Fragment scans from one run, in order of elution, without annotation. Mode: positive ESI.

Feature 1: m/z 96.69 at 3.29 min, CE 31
strong (>30%): 69.12 79.07 55.13
medium (5-30%): 67.32 68.12 81.14

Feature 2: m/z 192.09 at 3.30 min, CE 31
strong (>30%): 150.06 123.03 192.07 137.10
medium (5-30%): 151.13 147.11 133.12 163.12 165.02 174.08 132.02 146.06 160.06
weak (<5%): 175.04 164.15 173.17 149.11 159.21

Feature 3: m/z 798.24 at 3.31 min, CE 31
strong (>30%): 568.63 760.62 679.50 605.60 735.97 717.21 706.24 754.46 718.01 625.18 731.84
medium (5-30%): 607.22 724.36 608.12 785.05 777.53 787.02 562.51

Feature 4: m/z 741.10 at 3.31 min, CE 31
strong (>30%): 673.59 682.41 668.63 683.05 677.32 632.77 624.10 619.19 660.58
medium (5-30%): 687.35 548.25 515.31 633.48 723.06 678.38 732.12 651.62 435.12

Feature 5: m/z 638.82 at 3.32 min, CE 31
strong (>30%): 611.29 568.66 612.61 617.22 605.54 595.03
medium (5-30%): 613.29 608.39 625.28 627.87 599.23 607.14 538.53 570.84 606.27 599.86 566.34 585.52

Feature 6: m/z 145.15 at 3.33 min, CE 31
strong (>30%): 85.12 127.05
medium (5-30%): 86.07
weak (<5%): 103.08 99.08

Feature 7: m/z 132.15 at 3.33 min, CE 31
strong (>30%): 86.20

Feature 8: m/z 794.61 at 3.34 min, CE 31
strong (>30%): 564.04 732.47 755.66 707.25 674.64 606.67 706.36 608.32 724.23 713.23
medium (5-30%): 625.31 712.55 782.26 600.77 777.59 689.22 733.42 607.46

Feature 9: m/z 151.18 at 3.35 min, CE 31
strong (>30%): 123.12
medium (5-30%): 124.09
weak (<5%): 122.27 107.12

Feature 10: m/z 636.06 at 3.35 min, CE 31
strong (>30%): 606.83 563.99 609.39 606.08 613.57
medium (5-30%): 591.56 600.63 625.23 534.76 596.19 601.32 492.04 604.82 595.51 608.24 614.31 562.70 398.33

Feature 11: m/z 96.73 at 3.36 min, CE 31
strong (>30%): 69.14 55.11 79.16
medium (5-30%): 67.04 67.85

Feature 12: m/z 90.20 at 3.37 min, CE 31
strong (>30%): 72.10 61.86
medium (5-30%): 60.80 72.99

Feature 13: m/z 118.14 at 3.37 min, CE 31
strong (>30%): 72.10

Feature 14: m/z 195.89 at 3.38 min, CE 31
strong (>30%): 163.91
medium (5-30%): 178.04 177.04
weak (<5%): 154.08 138.23 137.09 181.65

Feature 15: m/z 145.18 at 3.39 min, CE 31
strong (>30%): 85.10 127.11
medium (5-30%): 86.12
weak (<5%): 103.09 99.08

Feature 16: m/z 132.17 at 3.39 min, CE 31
strong (>30%): 86.13

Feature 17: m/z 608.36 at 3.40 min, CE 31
strong (>30%): 591.20
weak (<5%): 397.32 353.10

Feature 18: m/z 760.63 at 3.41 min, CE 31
strong (>30%): 594.10 583.35 387.20 701.30 751.08 701.92 658.08 649.22 742.21
medium (5-30%): 584.51 696.35 702.62 595.18 330.18 270.20 743.02 388.21 692.55

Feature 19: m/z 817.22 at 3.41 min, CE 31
strong (>30%): 758.73 583.34 319.18 387.17 800.09
medium (5-30%): 799.24 447.17 731.62 649.06 696.28 749.66 657.81 301.81 584.34 760.15 672.36 594.07 658.54

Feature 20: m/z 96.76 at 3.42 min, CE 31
strong (>30%): 79.17 69.14 55.07
medium (5-30%): 80.09 67.08
weak (<5%): 67.97 70.23 57.00 97.11

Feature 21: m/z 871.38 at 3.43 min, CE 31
strong (>30%): 518.06 824.73 645.02 783.86 820.06
medium (5-30%): 820.88 846.29 595.44 838.91 684.94 750.26 850.66 795.59 665.59 567.72 714.96 513.31 708.41

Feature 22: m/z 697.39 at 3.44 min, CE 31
strong (>30%): 660.05
medium (5-30%): 665.73 645.15 518.13 685.19 670.29 636.44 586.58 513.22 666.70 595.33 594.67
weak (<5%): 677.29 495.35 656.39 661.48 595.94 414.25

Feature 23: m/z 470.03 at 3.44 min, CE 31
strong (>30%): 396.14 452.21
medium (5-30%): 451.18 397.26 423.22 424.15 384.29 425.19 426.15 411.29 408.65 448.44
weak (<5%): 422.43 441.13 413.46 385.31 460.73 443.31

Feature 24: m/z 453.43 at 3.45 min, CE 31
strong (>30%): 435.38 436.35
medium (5-30%): 209.18 336.28 226.19
weak (<5%): 210.18

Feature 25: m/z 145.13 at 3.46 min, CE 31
strong (>30%): 85.12 127.08
medium (5-30%): 86.11 99.09 103.12

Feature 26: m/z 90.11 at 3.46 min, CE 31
strong (>30%): 72.09 61.94
medium (5-30%): 61.08
weak (<5%): 73.26 90.14 57.13 59.58

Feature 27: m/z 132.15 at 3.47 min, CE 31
strong (>30%): 86.12

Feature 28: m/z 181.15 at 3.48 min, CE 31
strong (>30%): 134.12 133.09 135.10
weak (<5%): 136.19 161.98 163.06 149.03 160.89

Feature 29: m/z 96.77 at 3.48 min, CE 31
strong (>30%): 79.08 69.12 78.26 68.05 55.10

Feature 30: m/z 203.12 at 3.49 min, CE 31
strong (>30%): 158.95 185.09 156.01
medium (5-30%): 184.10 186.11 157.18 160.10 144.19 175.04 171.17
weak (<5%): 106.98 167.98 161.07 143.15 142.05 187.02 84.15

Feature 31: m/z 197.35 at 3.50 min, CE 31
strong (>30%): 124.06 179.11
medium (5-30%): 180.17 168.14 165.12 164.19 170.06 152.10 135.09 169.19 138.25 166.02 119.27 151.11 154.23
weak (<5%): 178.07 163.14 197.18

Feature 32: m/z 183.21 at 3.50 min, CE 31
strong (>30%): 135.15 134.15
medium (5-30%): 136.13
weak (<5%): 133.29 137.17 163.06 162.11

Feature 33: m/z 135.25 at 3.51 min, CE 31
strong (>30%): 89.22 135.11
weak (<5%): 107.21 108.17 117.12

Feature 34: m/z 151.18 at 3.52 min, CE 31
strong (>30%): 123.12
medium (5-30%): 124.10 107.18 122.34
weak (<5%): 133.19 109.16

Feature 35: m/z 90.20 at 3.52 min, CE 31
strong (>30%): 72.11 61.99
medium (5-30%): 61.15 73.16
weak (<5%): 60.05

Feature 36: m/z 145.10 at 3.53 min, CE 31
strong (>30%): 85.11 127.03
medium (5-30%): 86.12 99.10
weak (<5%): 103.11 98.17

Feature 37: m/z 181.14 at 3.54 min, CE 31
strong (>30%): 134.14 133.09
medium (5-30%): 135.11
weak (<5%): 132.11 148.92 162.08 136.20

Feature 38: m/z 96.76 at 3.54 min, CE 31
strong (>30%): 69.12 79.23 55.04
weak (<5%): 68.03

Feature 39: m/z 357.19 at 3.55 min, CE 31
strong (>30%): 340.13 348.64
weak (<5%): 340.79

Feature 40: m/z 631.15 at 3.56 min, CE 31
strong (>30%): 494.94 409.07 381.08 310.03 527.98
medium (5-30%): 410.11 282.10 561.04 382.13 311.01
weak (<5%): 612.42 573.60 570.56 370.35 411.08 614.58 601.63 511.25

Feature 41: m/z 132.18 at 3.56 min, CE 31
strong (>30%): 86.11

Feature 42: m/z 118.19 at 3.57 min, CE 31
strong (>30%): 72.08
weak (<5%): 100.02

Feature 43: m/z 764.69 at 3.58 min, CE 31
strong (>30%): 608.38 708.79 717.93 684.88 645.06
medium (5-30%): 609.39 701.68 304.86 749.95 685.52 452.54 595.42 727.62 707.37 677.91 737.20 354.41 678.56

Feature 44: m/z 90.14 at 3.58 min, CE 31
strong (>30%): 72.13 61.53
medium (5-30%): 62.22 73.02
weak (<5%): 60.67 56.78 57.98

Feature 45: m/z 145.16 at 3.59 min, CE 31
strong (>30%): 85.10 127.04
medium (5-30%): 86.18 103.05
weak (<5%): 99.11

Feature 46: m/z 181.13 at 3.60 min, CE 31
strong (>30%): 134.14 133.16
medium (5-30%): 135.13 149.01
weak (<5%): 132.23 161.97 163.07 160.89

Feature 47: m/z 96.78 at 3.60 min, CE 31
strong (>30%): 79.08 69.25 68.55 55.11
medium (5-30%): 67.14

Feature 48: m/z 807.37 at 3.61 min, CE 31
strong (>30%): 778.37 708.85 779.49 389.91 684.97
medium (5-30%): 783.98 750.47 784.94 783.09 537.55 791.83 718.01 701.47 645.00 439.47 763.13 737.04 689.38

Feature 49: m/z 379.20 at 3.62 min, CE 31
strong (>30%): 370.66 362.16
weak (<5%): 273.54

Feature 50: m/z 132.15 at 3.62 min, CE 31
strong (>30%): 86.09

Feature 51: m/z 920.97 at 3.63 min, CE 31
strong (>30%): 852.90 823.42 853.53 785.75
medium (5-30%): 891.51 890.85 881.74 500.22 909.35 827.14 817.51 846.50 900.93 814.00 904.48 910.32
weak (<5%): 905.93 854.77

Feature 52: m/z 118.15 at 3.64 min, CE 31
strong (>30%): 72.07
weak (<5%): 100.07

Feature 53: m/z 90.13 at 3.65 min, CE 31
strong (>30%): 72.05 62.03
medium (5-30%): 61.08 73.11
weak (<5%): 57.50

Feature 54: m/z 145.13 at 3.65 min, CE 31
strong (>30%): 85.10 127.06
medium (5-30%): 86.10
weak (<5%): 103.18 99.08

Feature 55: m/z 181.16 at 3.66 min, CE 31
strong (>30%): 134.15 133.14
medium (5-30%): 135.10 149.06
weak (<5%): 132.34 163.07 162.03

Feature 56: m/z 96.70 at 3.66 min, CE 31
strong (>30%): 69.11 79.16 55.15
medium (5-30%): 96.94 67.09

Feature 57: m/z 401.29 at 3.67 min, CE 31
strong (>30%): 392.67 384.22
weak (<5%): 251.55 295.47

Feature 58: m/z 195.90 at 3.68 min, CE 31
strong (>30%): 163.93
medium (5-30%): 178.08 177.12
weak (<5%): 154.18 151.00 137.16 138.15 178.98 153.23 167.25 168.18

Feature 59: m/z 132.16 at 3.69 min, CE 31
strong (>30%): 86.15

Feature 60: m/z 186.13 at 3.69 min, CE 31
strong (>30%): 110.08 169.09 167.07 168.23
medium (5-30%): 157.03 139.11 141.07 142.09 153.99 140.10 158.11 111.04 151.08 143.02 170.06 123.16 126.15 153.19

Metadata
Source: Rattus norvegicus
Mass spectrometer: Thermo Q Exactive Orbitrap
Study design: Study of cerebral metabolite pools in rat brain after acute cocaine injection and after withdrawal following repeated cocaine, compared with controls.
Sample: material: brain tissue; method: positive mode, reversed phase C18-PFP; chromatography: Reversed phase; ACE Excel 2 C18-PFP (100 x 2.1mm, 2um)
Study: Cocaine administration and withdrawal
